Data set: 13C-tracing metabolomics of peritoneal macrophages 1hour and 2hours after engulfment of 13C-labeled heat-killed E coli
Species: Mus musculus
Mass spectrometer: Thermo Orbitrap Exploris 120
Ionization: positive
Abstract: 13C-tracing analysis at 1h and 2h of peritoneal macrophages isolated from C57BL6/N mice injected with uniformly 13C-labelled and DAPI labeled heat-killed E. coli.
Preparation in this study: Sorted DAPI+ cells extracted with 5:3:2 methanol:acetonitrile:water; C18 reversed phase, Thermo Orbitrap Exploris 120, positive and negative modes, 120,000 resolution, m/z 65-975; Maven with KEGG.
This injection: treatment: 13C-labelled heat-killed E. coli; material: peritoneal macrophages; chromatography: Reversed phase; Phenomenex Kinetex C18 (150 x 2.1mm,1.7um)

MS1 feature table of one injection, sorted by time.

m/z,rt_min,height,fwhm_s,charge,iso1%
222.663,1.69,5.2e4,1,-,-
527.603,1.69,4.7e4,1,-,-
712.077,1.69,4.4e4,1,-,-
621.069,1.70,7.5e5,1,1,13
621.820,1.70,6.4e5,1,-,-
621.945,1.70,2.6e5,1,-,-
92.011,1.70,2.3e5,1,-,-
256.850,1.70,2.2e5,1,3,47
92.029,1.70,2.2e5,1,-,-
381.223,1.70,1.9e5,1,-,-
836.908,1.70,1.9e5,1,3,86
91.992,1.70,1.8e5,1,-,-
92.048,1.70,1.6e5,1,-,-
263.684,1.70,1.6e5,1,-,-
349.855,1.70,1.5e5,1,-,-
717.637,1.70,1.5e5,1,-,-
69.036,1.70,1.4e5,1,-,-
660.916,1.70,1.4e5,1,-,-
69.050,1.70,1.4e5,1,-,-
78.930,1.70,1.3e5,1,-,-
836.741,1.70,1.3e5,1,3,116
717.494,1.70,1.3e5,1,-,-
717.923,1.70,1.2e5,1,-,-
215.655,1.70,1.2e5,1,-,-
717.350,1.70,1.1e5,1,-,-
717.780,1.70,1.1e5,1,-,-
660.773,1.70,1.1e5,1,-,-
69.022,1.70,1.0e5,1,-,-
69.064,1.70,9.8e4,1,-,-
770.567,1.70,9.8e4,1,-,-
78.850,1.70,8.9e4,1,-,-
510.261,1.70,7.7e4,1,-,-
263.935,1.70,7.7e4,1,-,-
365.194,1.70,7.2e4,1,-,-
703.361,1.70,6.3e4,1,-,-
718.066,1.70,6.2e4,1,-,-
69.078,1.70,6.0e4,1,-,-
78.946,1.70,5.9e4,1,-,-
351.243,1.70,5.6e4,1,-,-
707.647,1.70,5.5e4,1,-,-
681.213,1.70,5.5e4,1,-,-
770.399,1.70,5.0e4,1,-,-
707.790,1.70,4.9e4,1,-,-
681.356,1.70,4.8e4,1,-,-
825.253,1.70,4.7e4,1,-,-
578.302,1.70,4.6e4,1,-,-
703.505,1.70,4.6e4,1,-,-
644.837,1.70,4.5e4,1,-,-
707.502,1.70,4.5e4,1,-,-
792.077,1.70,4.3e4,1,-,-
703.933,1.70,4.2e4,1,-,-
92.028,1.70,4.0e4,1,-,-
703.791,1.70,3.9e4,1,-,-
253.509,1.70,4.2e5,1,3,35
706.084,1.70,1.2e5,1,-,-
706.227,1.70,1.2e5,1,-,-
705.941,1.70,1.0e5,1,-,-
706.371,1.70,9.3e4,1,-,-
823.596,1.70,7.2e4,1,3,74
584.972,1.70,5.9e4,1,3,96
823.430,1.70,5.9e4,1,2,91
794.414,1.70,5.0e4,1,-,-
824.099,1.70,4.5e4,1,-,-
660.487,1.70,4.4e4,1,-,-
794.247,1.70,4.0e4,1,-,-
663.518,1.70,7.5e4,1,-,-
338.882,1.70,6.6e4,1,-,-
224.499,1.71,2.2e5,1,3,37
325.206,1.71,1.8e5,2,3,41
323.875,1.71,1.9e5,1,3,58
397.215,1.71,5.1e4,2,-,-
111.021,1.72,8.7e5,1,-,-
535.048,1.72,1.6e5,1,2,81
292.192,1.72,1.5e5,1,-,-
565.603,1.72,1.5e5,1,-,-
436.243,1.72,9.6e4,1,-,-
292.443,1.72,9.3e4,1,-,-
376.224,1.72,8.0e4,1,-,-
556.606,1.72,6.7e4,1,3,109
329.218,1.72,6.0e4,1,-,-
460.747,1.72,5.9e4,1,-,-
430.252,1.72,3.9e4,1,-,-
205.097,1.72,8.3e5,1,-,-
188.071,1.72,7.2e5,1,-,-
294.861,1.72,3.2e5,1,3,55
310.176,1.72,2.6e5,1,2,33
718.965,1.72,1.3e5,1,-,-
535.299,1.72,1.2e5,2,-,-
719.165,1.72,1.2e5,1,-,-
645.323,1.72,1.2e5,1,-,-
465.949,1.72,1.1e5,1,3,73
281.186,1.72,9.5e4,1,-,-
79.018,1.72,8.8e4,2,-,-
719.366,1.72,8.2e4,1,-,-
505.662,1.72,7.0e4,1,-,-
735.038,1.72,7.0e4,1,3,82
503.258,1.72,4.8e4,1,-,-
101.509,1.72,4.8e4,3,-,-
379.742,1.72,4.7e4,1,-,-
599.639,1.72,4.7e4,1,-,-
300.202,1.73,3.1e5,1,-,-
283.175,1.73,2.5e5,1,-,-
186.956,1.73,2.4e5,2,-,-
231.170,1.73,2.4e5,1,-,-
423.258,1.73,1.4e5,1,-,-
176.972,1.73,1.4e5,1,-,-
153.139,1.73,1.1e5,1,-,-
599.305,1.73,1.0e5,1,-,-
265.189,1.73,9.0e4,1,-,-
506.232,1.73,8.2e4,1,-,-
271.846,1.73,6.9e4,1,-,-
280.186,1.73,6.6e4,1,-,-
586.318,1.73,5.9e4,2,-,-
130.967,1.73,5.0e4,2,-,-
128.951,1.73,4.8e4,1,-,-
182.962,1.73,4.3e4,1,-,-
155.003,1.73,4.3e4,1,-,-
265.155,1.73,3.5e5,1,-,-
366.208,1.73,3.1e5,1,2,28
99.014,1.73,1.7e5,2,-,-
599.472,1.73,9.9e4,1,-,-
462.889,1.73,9.5e4,1,-,-
295.165,1.73,6.5e4,1,-,-
625.983,1.73,6.4e4,1,-,-
583.559,1.73,6.1e4,1,-,-
575.795,1.73,5.8e4,1,-,-
170.096,1.73,5.6e4,1,-,-
229.137,1.73,5.1e4,1,-,-
167.999,1.73,4.4e4,1,-,-
99.011,1.73,4.0e4,3,-,-
421.261,1.74,3.4e5,1,2,36
732.378,1.74,2.0e5,1,2,62
635.357,1.74,1.5e5,1,2,49
599.838,1.74,1.2e5,1,2,68
878.450,1.74,7.9e4,1,-,-
389.239,1.74,7.9e4,1,-,-
627.895,1.74,7.3e4,1,-,-
878.651,1.74,7.3e4,1,-,-
100.014,1.74,6.6e4,3,-,-
725.381,1.74,6.4e4,1,-,-
713.705,1.74,6.4e4,1,-,-
576.045,1.74,6.3e4,1,-,-
347.218,1.74,6.0e4,1,-,-
377.889,1.74,5.6e4,2,-,-
738.788,1.74,5.3e4,1,-,-
750.577,1.74,4.9e4,2,-,-
344.228,1.74,4.1e5,1,-,-
732.211,1.74,1.7e5,1,3,124
503.786,1.74,1.3e5,1,-,-
503.535,1.74,1.2e5,1,2,65
713.371,1.74,1.1e5,1,-,-
327.201,1.74,1.1e5,1,-,-
511.038,1.74,9.2e4,1,-,-
878.853,1.74,8.9e4,1,-,-
732.712,1.74,8.5e4,1,-,-
511.288,1.74,8.2e4,1,-,-
615.823,1.74,7.7e4,1,-,-
349.183,1.74,7.7e4,1,-,-
460.494,1.74,5.0e4,2,-,-
110.542,1.74,4.9e4,3,-,-
191.001,1.74,4.3e4,3,-,-
769.061,1.74,4.0e4,1,-,-
388.254,1.75,3.9e5,1,-,-
245.186,1.75,2.5e5,1,-,-
332.871,1.75,1.5e5,1,3,62
90.008,1.75,9.7e4,2,-,-
588.912,1.75,7.3e4,1,-,-
296.197,1.75,7.3e4,1,-,-
371.228,1.75,6.9e4,2,-,-
358.207,1.75,6.5e4,1,-,-
563.970,1.75,6.5e4,1,-,-
714.643,1.75,4.6e4,2,-,-
732.043,1.75,8.0e4,1,-,-
578.379,1.75,6.2e4,1,-,-
726.405,1.75,4.2e4,1,-,-
432.280,1.75,2.2e5,2,-,-
911.850,1.75,1.5e5,1,-,-
912.050,1.75,1.4e5,1,-,-
912.251,1.75,1.3e5,1,-,-
911.650,1.75,1.2e5,2,1,38
756.890,1.75,1.0e5,1,-,-
640.656,1.75,1.0e5,1,-,-
583.830,1.75,7.2e4,1,-,-
402.233,1.75,5.5e4,1,-,-
544.286,1.75,5.2e4,1,-,-
669.135,1.76,9.8e4,1,-,-
768.403,1.76,6.3e4,1,-,-
476.307,1.76,2.0e5,2,-,-
81.521,1.77,6.4e5,8,-,-
702.357,1.77,5.5e5,2,3,128
661.351,1.77,4.5e5,1,2,69
99.014,1.77,3.4e5,3,-,-
520.333,1.77,1.5e5,2,-,-
564.359,1.77,1.2e5,1,-,-
279.170,1.77,1.1e5,2,-,-
845.949,1.78,1.4e5,1,2,101
102.536,1.78,1.2e5,2,-,-
564.302,1.78,1.2e5,3,-,-
865.960,1.78,1.1e5,3,-,-
87.004,1.78,8.6e4,5,-,-
